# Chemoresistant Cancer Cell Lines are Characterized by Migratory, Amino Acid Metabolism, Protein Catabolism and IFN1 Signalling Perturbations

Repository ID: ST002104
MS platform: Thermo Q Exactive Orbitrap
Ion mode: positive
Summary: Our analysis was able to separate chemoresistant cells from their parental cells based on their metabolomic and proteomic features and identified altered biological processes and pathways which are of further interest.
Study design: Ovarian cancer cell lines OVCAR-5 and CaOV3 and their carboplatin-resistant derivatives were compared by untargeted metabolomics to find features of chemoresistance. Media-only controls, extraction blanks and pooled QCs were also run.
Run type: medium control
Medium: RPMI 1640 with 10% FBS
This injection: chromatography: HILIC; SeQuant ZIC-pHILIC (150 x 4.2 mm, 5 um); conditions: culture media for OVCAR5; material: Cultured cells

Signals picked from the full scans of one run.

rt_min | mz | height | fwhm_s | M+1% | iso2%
15.30 | 291.034 | 9.2e5 | 11 | - | -
15.30 | 162.112 | 8.6e5 | 6 | - | -
15.32 | 289.035 | 1.9e6 | 10 | - | -
15.32 | 122.081 | 1.1e6 | 9 | - | -
15.32 | 102.128 | 8.6e5 | 8 | - | -
15.33 | 194.103 | 1.1e6 | 17 | - | -
15.33 | 236.009 | 9.7e5 | 7 | - | -
15.33 | 113.107 | 7.9e5 | 8 | - | -
15.33 | 213.123 | 7.3e5 | 8 | - | -
15.33 | 718.016 | 6.2e5 | 12 | - | -
15.35 | 87.055 | 2.0e6 | 8 | - | -
15.35 | 134.056 | 8.2e5 | 8 | - | -
15.35 | 134.058 | 8.0e5 | 10 | - | -
15.35 | 158.154 | 5.9e5 | 7 | - | -
15.35 | 134.036 | 5.7e5 | 6 | - | -
15.35 | 157.061 | 5.4e5 | 6 | - | -
15.35 | 177.025 | 4.7e5 | 7 | - | -
15.36 | 205.082 | 6.9e5 | 9 | - | -
15.38 | 139.068 | 2.8e6 | 9 | - | -
15.38 | 130.123 | 7.1e5 | 7 | - | -
15.39 | 292.249 | 2.4e6 | 6 | 37 | -
15.39 | 265.112 | 2.0e6 | 5 | 14 | -
15.39 | 299.257 | 8.5e5 | 7 | - | -
15.41 | 90.092 | 2.5e6 | 5 | - | -
15.41 | 447.052 | 6.3e5 | 15 | - | -
15.41 | 339.049 | 5.9e5 | 9 | - | -
15.41 | 819.071 | 5.4e5 | 11 | - | -
15.41 | 181.038 | 4.8e5 | 16 | - | -
15.42 | 555.056 | 1.3e6 | 14 | - | -
15.42 | 503.050 | 1.1e6 | 17 | - | -
15.42 | 442.059 | 1.0e6 | 17 | 22 | -
15.42 | 658.066 | 9.3e5 | 16 | 24 | -
15.42 | 104.647 | 8.8e5 | 4 | - | -
15.42 | 103.572 | 8.4e5 | 4 | - | -
15.42 | 874.568 | 5.6e5 | 12 | 80 | -
15.42 | 1114.582 | 5.3e5 | 12 | - | -
15.42 | 1111.586 | 4.8e5 | 10 | 104 | -
15.42 | 656.069 | 4.7e5 | 16 | - | -
15.44 | 1190.098 | 3.1e6 | 13 | 22 | -
15.44 | 552.059 | 2.3e6 | 15 | - | -
15.44 | 444.056 | 2.2e6 | 16 | - | -
15.44 | 554.056 | 2.1e6 | 16 | - | -
15.44 | 605.061 | 1.9e6 | 15 | - | -
15.44 | 607.059 | 1.9e6 | 16 | 38 | 47
15.44 | 551.062 | 1.5e6 | 13 | - | -
15.44 | 1202.079 | 1.1e6 | 13 | - | -
15.44 | 495.062 | 8.3e5 | 16 | - | -
15.44 | 88.076 | 6.5e5 | 5 | - | -
15.44 | 337.052 | 5.3e5 | 9 | - | -
15.44 | 714.562 | 4.7e5 | 16 | 49 | -
15.45 | 499.056 | 2.7e6 | 34 | 12 | 87
15.45 | 721.055 | 2.6e6 | 33 | - | -
15.45 | 446.053 | 2.6e6 | 18 | - | -
15.45 | 873.074 | 2.3e6 | 11 | - | -
15.45 | 340.047 | 2.2e6 | 18 | - | -
15.45 | 553.059 | 1.9e6 | 14 | - | -
15.45 | 104.121 | 1.8e6 | 5 | - | -
15.45 | 177.044 | 1.5e6 | 17 | - | -
15.45 | 179.041 | 1.4e6 | 18 | - | -
15.45 | 336.053 | 1.2e6 | 16 | - | -
15.45 | 104.137 | 1.2e6 | 5 | - | -
15.45 | 871.077 | 1.2e6 | 14 | - | -
15.45 | 556.053 | 1.0e6 | 12 | 28 | -
15.45 | 391.052 | 9.8e5 | 17 | 31 | 103
15.45 | 870.078 | 9.1e5 | 12 | - | -
15.45 | 603.064 | 8.9e5 | 14 | - | -
15.45 | 821.069 | 4.9e5 | 14 | - | -
15.47 | 497.059 | 2.0e6 | 34 | - | -
15.47 | 448.050 | 1.7e6 | 17 | - | -
15.47 | 1188.100 | 1.2e6 | 13 | - | -
15.47 | 342.044 | 8.7e5 | 15 | - | -
15.47 | 283.049 | 6.6e5 | 15 | - | -
15.47 | 164.128 | 5.9e5 | 6 | - | -
15.48 | 875.071 | 1.7e6 | 11 | 70 | 57
15.48 | 450.047 | 6.7e5 | 14 | - | -
15.50 | 338.050 | 2.3e6 | 34 | - | -
15.50 | 874.073 | 1.9e6 | 14 | - | -
15.50 | 872.075 | 1.6e6 | 14 | - | -
15.50 | 550.062 | 1.0e6 | 15 | - | -
15.50 | 606.062 | 9.9e5 | 14 | - | -
15.50 | 285.046 | 9.6e5 | 16 | - | -
15.50 | 604.065 | 6.6e5 | 12 | - | -
15.50 | 1113.583 | 5.6e5 | 13 | - | -
15.50 | 420.551 | 4.7e5 | 6 | - | -
15.51 | 716.068 | 2.3e6 | 17 | - | -
15.51 | 1200.083 | 1.9e6 | 14 | - | -
15.54 | 156.984 | 5.3e5 | 28 | - | -
15.61 | 718.016 | 8.5e5 | 6 | - | -
15.62 | 287.110 | 1.1e6 | 5 | - | -
15.64 | 126.022 | 1.9e6 | 9 | - | -
15.64 | 198.097 | 1.3e6 | 5 | - | -
15.65 | 132.066 | 2.2e6 | 24 | - | -
15.65 | 148.061 | 1.7e6 | 14 | - | -
15.65 | 164.092 | 1.3e6 | 7 | - | -
15.65 | 134.056 | 1.1e6 | 5 | - | -
15.67 | 178.086 | 2.7e6 | 81 | - | -
15.67 | 113.071 | 1.4e6 | 11 | - | -
15.67 | 227.677 | 1.1e6 | 24 | - | -
15.67 | 128.071 | 1.1e6 | 29 | - | -
15.67 | 241.130 | 8.5e5 | 9 | - | -
15.67 | 212.078 | 7.1e5 | 5 | - | -
15.67 | 158.082 | 6.7e5 | 23 | - | -
15.67 | 309.129 | 6.6e5 | 9 | - | -
15.67 | 148.074 | 6.1e5 | 24 | - | -
15.67 | 271.140 | 5.8e5 | 12 | - | -
15.67 | 122.081 | 5.5e5 | 16 | - | -
15.67 | 171.076 | 5.3e5 | 12 | - | -
15.68 | 259.025 | 2.2e6 | 6 | - | -
15.68 | 116.071 | 1.5e6 | 24 | - | -
15.68 | 120.066 | 1.5e6 | 25 | - | -
15.68 | 331.254 | 1.5e6 | 29 | - | -
15.68 | 235.092 | 1.2e6 | 10 | - | -
15.68 | 261.023 | 1.0e6 | 5 | - | -
15.68 | 185.154 | 9.6e5 | 16 | - | -
15.68 | 220.191 | 9.4e5 | 29 | - | -
15.68 | 129.055 | 6.2e5 | 10 | - | -
15.68 | 203.164 | 5.8e5 | 25 | - | -
15.68 | 156.102 | 5.2e5 | 9 | - | -
15.71 | 171.113 | 2.0e6 | 27 | - | -
15.71 | 176.067 | 7.9e5 | 13 | - | -
15.71 | 212.074 | 7.9e5 | 6 | - | -
15.71 | 156.066 | 6.6e5 | 18 | - | -
15.71 | 326.127 | 4.9e5 | 10 | - | -
15.73 | 155.043 | 2.1e6 | 16 | - | -
15.73 | 165.088 | 1.1e6 | 21 | - | -
15.73 | 114.055 | 1.0e6 | 23 | - | -
15.73 | 182.948 | 4.9e5 | 20 | - | -
15.73 | 100.112 | 4.6e5 | 18 | - | -
15.74 | 144.963 | 5.3e5 | 7 | - | -
15.76 | 214.059 | 6.8e5 | 8 | - | -
15.77 | 276.728 | 1.9e6 | 26 | - | -
15.77 | 212.116 | 7.2e5 | 19 | - | -
15.77 | 95.060 | 6.8e5 | 22 | - | -
15.77 | 258.110 | 5.6e5 | 11 | - | -
15.79 | 88.039 | 2.5e6 | 13 | - | -
15.79 | 169.058 | 1.8e6 | 16 | - | -
15.79 | 167.143 | 5.9e5 | 27 | - | -
15.79 | 180.951 | 5.6e5 | 19 | - | -
15.79 | 233.075 | 5.4e5 | 7 | - | -
15.80 | 279.159 | 5.5e5 | 22 | - | -
15.80 | 147.000 | 4.9e5 | 8 | - | -
15.82 | 128.032 | 2.0e6 | 11 | - | -
15.82 | 157.074 | 1.2e6 | 21 | - | -
15.82 | 317.138 | 6.7e5 | 10 | - | -
15.82 | 383.217 | 6.1e5 | 22 | - | -
15.82 | 395.215 | 4.8e5 | 20 | - | -
15.83 | 697.539 | 8.7e5 | 25 | - | -
15.83 | 106.057 | 8.0e5 | 7 | - | -
15.83 | 123.955 | 6.3e5 | 19 | - | -
15.83 | 88.076 | 5.6e5 | 23 | - | -
15.83 | 130.086 | 4.9e5 | 20 | - | -
15.85 | 110.057 | 2.4e6 | 12 | - | -
15.85 | 277.038 | 1.9e6 | 15 | - | -
15.85 | 148.097 | 1.3e6 | 17 | - | -
15.85 | 144.960 | 1.0e6 | 6 | - | -
15.85 | 404.062 | 8.4e5 | 11 | - | -
15.85 | 701.492 | 8.3e5 | 21 | - | -
15.85 | 349.766 | 5.7e5 | 26 | - | -
15.85 | 300.204 | 5.7e5 | 41 | - | -
15.85 | 195.106 | 5.3e5 | 19 | - | -
15.85 | 308.094 | 4.8e5 | 12 | - | -
15.86 | 365.105 | 3.4e6 | 15 | 14 | -
15.86 | 166.980 | 7.4e5 | 15 | - | -
15.86 | 576.192 | 6.8e5 | 9 | - | -
15.88 | 361.101 | 9.3e5 | 6 | - | -
15.88 | 188.176 | 8.6e5 | 21 | - | -
15.89 | 453.845 | 1.9e6 | 25 | - | -
15.89 | 162.985 | 1.6e6 | 18 | - | -
15.89 | 178.059 | 1.5e6 | 16 | - | -
15.89 | 250.051 | 8.0e5 | 11 | - | -
15.89 | 97.991 | 7.3e5 | 21 | - | -
15.89 | 476.329 | 7.3e5 | 21 | - | -
15.89 | 119.090 | 5.8e5 | 27 | - | -
15.89 | 413.289 | 5.2e5 | 26 | - | -
15.91 | 146.165 | 1.8e6 | 17 | - | -
15.91 | 405.191 | 7.5e5 | 14 | - | -
15.93 | 351.250 | 2.8e6 | 22 | 46 | -
15.93 | 104.071 | 1.2e6 | 21 | - | -
15.93 | 202.069 | 1.2e6 | 17 | - | -
15.93 | 121.958 | 1.1e6 | 19 | - | -
15.93 | 160.181 | 7.0e5 | 16 | - | -
15.93 | 343.305 | 4.6e5 | 25 | - | -
15.94 | 224.128 | 2.7e6 | 348 | - | -
15.94 | 112.087 | 2.3e6 | 24 | - | -
15.94 | 176.092 | 1.2e6 | 14 | - | -
15.94 | 128.954 | 9.9e5 | 4 | - | -
15.94 | 360.150 | 7.3e5 | 38 | - | -
15.94 | 144.935 | 6.8e5 | 18 | - | -
15.94 | 950.930 | 6.4e5 | 13 | - | -
15.94 | 600.404 | 6.2e5 | 9 | - | -
15.94 | 125.954 | 4.8e5 | 11 | - | -
15.96 | 475.326 | 2.5e6 | 21 | - | -
15.96 | 341.764 | 1.8e6 | 26 | - | -
15.96 | 276.196 | 1.2e6 | 25 | - | -
15.96 | 164.982 | 9.1e5 | 16 | - | -
15.96 | 139.018 | 8.8e5 | 20 | - | -
15.96 | 275.921 | 6.0e5 | 9 | - | -
15.96 | 331.756 | 5.8e5 | 25 | - | -
15.96 | 146.081 | 4.7e5 | 38 | - | -
15.97 | 142.948 | 1.2e6 | 4 | - | -
15.99 | 144.973 | 2.1e6 | 15 | - | -
15.99 | 262.104 | 9.0e5 | 9 | - | -
15.99 | 240.925 | 7.1e5 | 4 | - | -
15.99 | 400.244 | 5.6e5 | 6 | - | -
15.99 | 242.880 | 5.5e5 | 7 | - | -
16.00 | 146.968 | 8.9e5 | 20 | - | -
16.00 | 244.878 | 7.6e5 | 5 | - | -
16.02 | 144.963 | 1.8e6 | 6 | - | -
16.02 | 242.951 | 7.1e5 | 12 | - | -
16.05 | 98.984 | 2.2e6 | 4 | - | -
16.06 | 145.005 | 1.1e6 | 9 | - | -
16.08 | 401.874 | 7.9e5 | 14 | - | -
16.08 | 340.928 | 6.0e5 | 18 | - | -
16.08 | 458.825 | 4.8e5 | 12 | - | -
16.09 | 256.928 | 1.1e6 | 25 | - | -
16.09 | 438.843 | 9.5e5 | 18 | - | -
16.09 | 145.030 | 8.2e5 | 16 | - | -
16.09 | 147.002 | 7.6e5 | 8 | - | -
16.11 | 397.878 | 1.7e6 | 13 | - | -
16.11 | 899.825 | 1.2e6 | 11 | - | -
16.11 | 414.898 | 1.1e6 | 16 | - | -
16.11 | 456.825 | 7.5e5 | 11 | - | -
16.11 | 950.712 | 6.5e5 | 10 | - | -
16.12 | 416.860 | 3.0e6 | 14 | - | -
16.12 | 507.918 | 2.9e6 | 12 | - | -
16.12 | 392.914 | 2.1e6 | 11 | - | -
16.12 | 703.871 | 1.7e6 | 11 | - | -
16.12 | 801.847 | 1.6e6 | 10 | - | -
16.12 | 213.987 | 1.3e6 | 13 | - | -
16.12 | 490.892 | 1.2e6 | 14 | - | -
16.12 | 454.827 | 1.1e6 | 13 | - | -
16.12 | 140.011 | 1.1e6 | 13 | - | -
16.12 | 588.869 | 1.1e6 | 10 | - | -
16.14 | 116.011 | 3.2e6 | 12 | - | -
16.14 | 409.941 | 2.7e6 | 11 | - | -
16.14 | 311.964 | 2.3e6 | 12 | - | -
16.14 | 146.985 | 2.3e6 | 13 | - | -
16.14 | 433.887 | 1.8e6 | 13 | - | -
16.14 | 399.875 | 9.3e5 | 13 | - | -
16.14 | 504.710 | 8.8e5 | 14 | - | -
16.14 | 1095.779 | 8.4e5 | 8 | - | -
16.14 | 218.943 | 7.6e5 | 15 | - | -
16.14 | 629.840 | 5.9e5 | 15 | - | -
16.15 | 145.029 | 1.2e6 | 21 | - | -
16.15 | 531.864 | 7.8e5 | 15 | - | -
16.15 | 514.838 | 6.7e5 | 13 | - | -
16.15 | 621.318 | 6.4e5 | 8 | - | -
16.15 | 502.711 | 6.4e5 | 25 | - | -
16.15 | 147.028 | 6.0e5 | 51 | - | -
16.15 | 1193.751 | 5.3e5 | 8 | - | -
16.17 | 605.895 | 2.5e6 | 12 | - | -
16.17 | 294.937 | 1.5e6 | 12 | - | -
16.17 | 336.894 | 1.4e6 | 17 | - | -
16.17 | 997.801 | 8.5e5 | 11 | - | -
16.17 | 686.844 | 6.1e5 | 10 | - | -
16.17 | 610.849 | 5.1e5 | 14 | - | -
16.18 | 415.777 | 2.5e6 | 164 | - | -
16.18 | 353.920 | 1.0e6 | 19 | - | -
16.18 | 147.000 | 1.0e6 | 12 | - | -
16.18 | 120.966 | 4.8e5 | 15 | - | -
16.20 | 411.780 | 2.4e6 | 35 | - | -
16.20 | 144.966 | 1.5e6 | 17 | - | -
16.20 | 144.938 | 1.2e6 | 5 | - | -
16.21 | 144.998 | 2.4e6 | 19 | - | -
16.21 | 146.996 | 9.9e5 | 65 | - | -
16.21 | 146.933 | 5.4e5 | 38 | - | -
16.23 | 146.990 | 1.8e6 | 17 | - | -
16.26 | 171.149 | 4.9e5 | 62 | - | -
16.27 | 164.074 | 1.3e6 | 14 | - | -
16.27 | 417.775 | 8.9e5 | 50 | - | -
16.27 | 385.073 | 7.5e5 | 15 | - | -
16.27 | 324.866 | 4.8e5 | 149 | - | -
16.27 | 322.867 | 4.7e5 | 47 | - | -
16.29 | 656.884 | 5.6e5 | 7 | - | -
16.29 | 194.085 | 4.6e5 | 6 | - | -
16.32 | 311.116 | 8.9e5 | 12 | - | -
16.32 | 144.103 | 4.8e5 | 25 | - | -
16.35 | 263.013 | 3.0e6 | 15 | - | -
16.35 | 285.021 | 2.5e6 | 11 | - | -
16.35 | 144.934 | 1.1e6 | 11 | - | -
16.35 | 481.055 | 6.3e5 | 8 | - | -
16.37 | 212.074 | 5.2e5 | 7 | - | -
16.38 | 120.012 | 5.6e5 | 15 | - | -
16.40 | 249.045 | 9.9e5 | 14 | - | -
16.40 | 215.114 | 7.5e5 | 14 | - | -
16.40 | 466.214 | 4.9e5 | 9 | - | -
16.41 | 285.817 | 6.4e5 | 7 | - | -
16.43 | 145.001 | 2.1e6 | 24 | - | -
16.43 | 146.999 | 8.1e5 | 5 | - | -
16.44 | 144.962 | 2.6e6 | 14 | - | -
16.46 | 146.935 | 5.7e5 | 39 | - | -
16.46 | 153.859 | 5.2e5 | 41 | - | -
16.47 | 122.980 | 5.3e5 | 24 | - | -
16.49 | 145.005 | 1.7e6 | 6 | - | -
16.49 | 146.960 | 1.1e6 | 25 | - | -
16.49 | 147.004 | 8.4e5 | 8 | - | -
16.50 | 151.862 | 5.5e5 | 40 | - | -
16.50 | 145.868 | 5.0e5 | 31 | - | -
16.52 | 296.098 | 3.1e6 | 15 | 12 | -
16.52 | 188.176 | 4.8e5 | 19 | - | -
16.55 | 331.756 | 6.0e5 | 19 | - | -
16.58 | 144.961 | 2.5e6 | 6 | - | -
16.58 | 146.959 | 1.1e6 | 5 | - | -
16.61 | 145.001 | 1.8e6 | 12 | - | -
16.61 | 144.966 | 1.6e6 | 9 | - | -
16.61 | 146.971 | 1.1e6 | 24 | - | -
16.61 | 358.876 | 5.9e5 | 36 | - | -
16.65 | 176.962 | 1.3e6 | 61 | - | -
16.65 | 245.077 | 9.3e5 | 13 | - | -
16.65 | 273.923 | 4.7e5 | 13 | - | -
16.68 | 351.250 | 2.0e6 | 49 | - | -
16.68 | 291.130 | 7.3e5 | 11 | - | -
16.72 | 278.910 | 9.2e5 | 15 | - | -
16.73 | 478.835 | 5.3e5 | 34 | - | -
16.75 | 230.066 | 7.5e5 | 14 | - | -
16.75 | 285.743 | 6.1e5 | 25 | - | -
16.76 | 247.104 | 8.5e5 | 14 | - | -
16.78 | 144.956 | 5.3e5 | 5 | - | -
16.87 | 338.902 | 6.7e5 | 45 | - | -
16.87 | 331.756 | 4.9e5 | 26 | - | -
16.88 | 309.165 | 2.2e6 | 14 | - | -
16.88 | 218.125 | 2.1e6 | 14 | - | -
16.90 | 145.870 | 5.2e5 | 7 | - | -
16.91 | 217.130 | 7.6e5 | 15 | - | -
16.91 | 114.092 | 6.0e5 | 21 | - | -
16.93 | 475.326 | 2.2e6 | 33 | - | -
16.93 | 296.153 | 1.8e6 | 18 | - | -
16.93 | 145.005 | 1.7e6 | 19 | - | -
16.93 | 347.180 | 9.9e5 | 13 | - | -
16.93 | 144.957 | 7.8e5 | 7 | - | -
16.93 | 173.140 | 5.6e5 | 13 | - | -
16.96 | 337.105 | 5.6e5 | 6 | - | -
16.96 | 123.955 | 5.2e5 | 9 | - | -
16.97 | 337.139 | 1.1e6 | 10 | - | -
16.97 | 548.261 | 7.5e5 | 16 | - | -
16.99 | 441.146 | 1.2e6 | 16 | - | -
16.99 | 293.182 | 1.2e6 | 16 | - | -
16.99 | 472.377 | 7.3e5 | 71 | - | -
17.02 | 277.103 | 1.8e6 | 12 | - | -
17.05 | 476.330 | 5.5e5 | 41 | - | -
17.07 | 240.925 | 1.2e6 | 9 | - | -
17.07 | 349.766 | 5.7e5 | 15 | - | -
17.07 | 324.826 | 5.1e5 | 19 | - | -
17.07 | 100.112 | 5.0e5 | 37 | - | -
17.08 | 198.944 | 5.5e5 | 58 | - | -
17.13 | 370.073 | 1.2e6 | 15 | - | -
17.14 | 144.958 | 9.7e5 | 11 | - | -
17.16 | 502.711 | 5.0e5 | 33 | - | -
17.19 | 145.008 | 5.8e5 | 16 | - | -
17.19 | 100.112 | 5.3e5 | 16 | - | -
17.20 | 110.071 | 1.7e6 | 100 | - | -
17.20 | 442.147 | 1.3e6 | 14 | 28 | -
17.20 | 104.071 | 1.3e6 | 112 | - | -
17.20 | 245.082 | 6.0e5 | 13 | - | -
17.23 | 258.110 | 6.0e5 | 20 | - | -
17.23 | 212.116 | 5.3e5 | 11 | - | -
17.25 | 144.960 | 1.7e6 | 7 | - | -
17.25 | 257.151 | 1.1e6 | 20 | - | -
17.25 | 147.000 | 1.0e6 | 15 | - | -
17.25 | 405.190 | 7.7e5 | 18 | - | -
17.25 | 504.709 | 5.2e5 | 32 | - | -
17.26 | 145.001 | 2.3e6 | 14 | - | -
17.28 | 146.971 | 8.1e5 | 4 | - | -
17.28 | 323.011 | 7.6e5 | 21 | - | -
17.28 | 194.084 | 4.8e5 | 25 | - | -
17.32 | 234.077 | 2.3e6 | 23 | - | -
17.32 | 120.066 | 1.2e6 | 17 | - | -
17.32 | 380.858 | 6.2e5 | 47 | - | -
17.34 | 170.092 | 2.1e6 | 106 | - | -
17.37 | 327.847 | 7.7e5 | 53 | - | -
17.38 | 194.117 | 1.6e6 | 321 | - | -
17.38 | 245.161 | 8.6e5 | 16 | - | -
17.38 | 220.190 | 6.2e5 | 15 | - | -
17.38 | 375.239 | 5.2e5 | 32 | - | -
17.40 | 145.005 | 1.5e6 | 12 | - | -
17.41 | 147.004 | 6.6e5 | 17 | - | -
17.43 | 300.108 | 1.8e6 | 13 | 23 | -
17.43 | 138.055 | 1.4e6 | 15 | - | -
17.43 | 145.029 | 1.2e6 | 112 | - | -
17.43 | 418.291 | 5.8e5 | 11 | - | -
17.44 | 103.951 | 4.7e5 | 27 | - | -
17.46 | 146.961 | 8.3e5 | 15 | - | -
17.46 | 147.026 | 5.1e5 | 28 | - | -
17.47 | 144.962 | 1.8e6 | 7 | - | -
17.47 | 146.964 | 1.3e6 | 15 | - | -
17.49 | 701.492 | 8.5e5 | 30 | - | -
17.51 | 157.080 | 2.5e6 | 125 | - | -
17.51 | 145.026 | 1.0e6 | 18 | - | -
17.51 | 100.112 | 4.9e5 | 10 | - | -
17.52 | 144.970 | 3.2e6 | 252 | - | -
17.52 | 331.756 | 6.3e5 | 43 | - | -
17.54 | 323.850 | 1.2e6 | 139 | - | -
17.54 | 229.181 | 6.9e5 | 100 | - | -
17.54 | 343.306 | 4.8e5 | 57 | - | -
17.55 | 147.977 | 1.6e6 | 246 | - | -
17.55 | 400.244 | 5.7e5 | 59 | - | -
17.55 | 123.955 | 4.9e5 | 25 | - | -
17.57 | 196.884 | 1.1e6 | 164 | - | -
17.58 | 146.971 | 8.4e5 | 4 | - | -
17.58 | 192.139 | 6.2e5 | 68 | - | -
